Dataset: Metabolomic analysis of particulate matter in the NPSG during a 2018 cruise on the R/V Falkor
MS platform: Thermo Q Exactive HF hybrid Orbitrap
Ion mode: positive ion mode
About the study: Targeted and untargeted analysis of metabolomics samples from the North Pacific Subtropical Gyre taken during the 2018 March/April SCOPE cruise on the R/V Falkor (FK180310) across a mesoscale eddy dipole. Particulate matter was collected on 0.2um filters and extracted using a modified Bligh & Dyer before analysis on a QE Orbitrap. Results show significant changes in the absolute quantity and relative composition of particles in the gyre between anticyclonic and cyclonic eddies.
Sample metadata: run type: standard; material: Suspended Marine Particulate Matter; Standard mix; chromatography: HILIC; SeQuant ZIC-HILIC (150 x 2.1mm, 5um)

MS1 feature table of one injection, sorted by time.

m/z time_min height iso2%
129.066 2.26 5.5e4 -
140.004 2.28 1.1e5 -
244.118 2.28 9.2e4 -
158.015 2.28 8.1e4 -
181.026 2.28 7.0e4 -
101.026 2.28 6.6e4 -
273.170 2.28 6.0e4 -
126.041 2.29 9.0e4 -
119.035 2.29 7.8e4 -
103.087 2.29 7.1e4 -
115.123 2.29 6.6e4 -
102.022 2.29 6.6e4 -
115.095 2.29 5.7e4 -
239.021 2.31 9.6e4 -
236.149 2.31 9.4e4 -
269.010 2.31 7.8e4 -
142.054 2.31 7.8e4 -
175.179 2.31 5.2e4 -
69.034 2.32 1.1e5 -
106.065 2.32 7.5e4 -
252.144 2.32 7.2e4 -
237.987 2.32 7.0e4 -
155.982 2.32 6.1e4 -
184.097 2.32 5.9e4 -
376.197 2.32 5.4e4 -
76.076 2.34 1.0e5 -
135.067 2.35 5.5e4 -
360.238 2.35 4.5e4 -
225.021 2.37 1.2e5 -
254.087 2.37 6.7e4 -
90.055 2.37 5.3e4 -
111.067 2.38 1.2e5 -
207.100 2.38 8.7e4 -
313.000 2.38 8.4e4 -
197.008 2.38 7.5e4 -
402.119 2.38 7.0e4 -
167.093 2.38 6.9e4 -
126.078 2.38 5.7e4 -
173.117 2.38 5.1e4 -
151.061 2.40 1.2e5 -
227.302 2.40 5.2e4 -
390.249 2.40 5.1e4 -
290.269 2.40 4.9e4 -
102.034 2.41 8.9e4 -
199.181 2.41 6.5e4 -
271.985 2.41 6.1e4 -
157.097 2.43 1.1e5 -
136.087 2.43 7.9e4 -
163.098 2.43 6.9e4 -
101.108 2.43 6.8e4 -
150.103 2.43 6.8e4 -
114.055 2.43 6.1e4 -
133.086 2.43 6.0e4 -
163.133 2.43 5.4e4 -
289.164 2.43 5.0e4 -
121.966 2.45 6.7e4 -
71.050 2.45 4.3e4 -
167.154 2.48 5.9e4 -
82.066 2.48 5.8e4 -
114.559 2.49 1.1e5 -
116.079 2.49 5.2e4 -
376.196 2.49 5.1e4 -
341.196 2.51 9.8e4 -
269.987 2.51 6.2e4 -
272.149 2.51 5.5e4 -
183.113 2.51 4.8e4 -
228.232 2.51 4.5e4 -
305.128 2.52 1.0e5 -
225.037 2.52 9.5e4 -
124.053 2.52 7.4e4 -
127.112 2.52 6.9e4 -
126.091 2.52 4.3e4 -
396.037 2.54 8.5e4 -
157.170 2.54 8.0e4 -
221.154 2.54 5.6e4 -
161.133 2.54 5.0e4 -
128.107 2.54 4.9e4 -
119.090 2.54 4.6e4 -
188.071 2.55 6.5e4 -
332.170 2.55 5.5e4 -
224.128 2.57 7.1e4 -
232.191 2.57 5.1e4 -
227.301 2.57 5.1e4 -
97.040 2.58 5.8e4 -
105.954 2.58 4.4e4 -
120.973 2.60 6.1e4 -
304.212 2.60 5.7e4 -
225.123 2.61 5.4e4 -
408.259 2.61 5.2e4 -
244.191 2.61 5.0e4 -
450.270 2.61 4.6e4 -
101.026 2.61 4.3e4 -
205.122 2.61 4.2e4 -
340.348 2.63 5.3e4 -
213.160 2.63 4.5e4 -
216.123 2.64 5.8e4 -
316.212 2.64 5.8e4 -
191.107 2.67 5.5e4 -
214.144 2.67 5.0e4 -
183.161 2.67 4.4e4 -
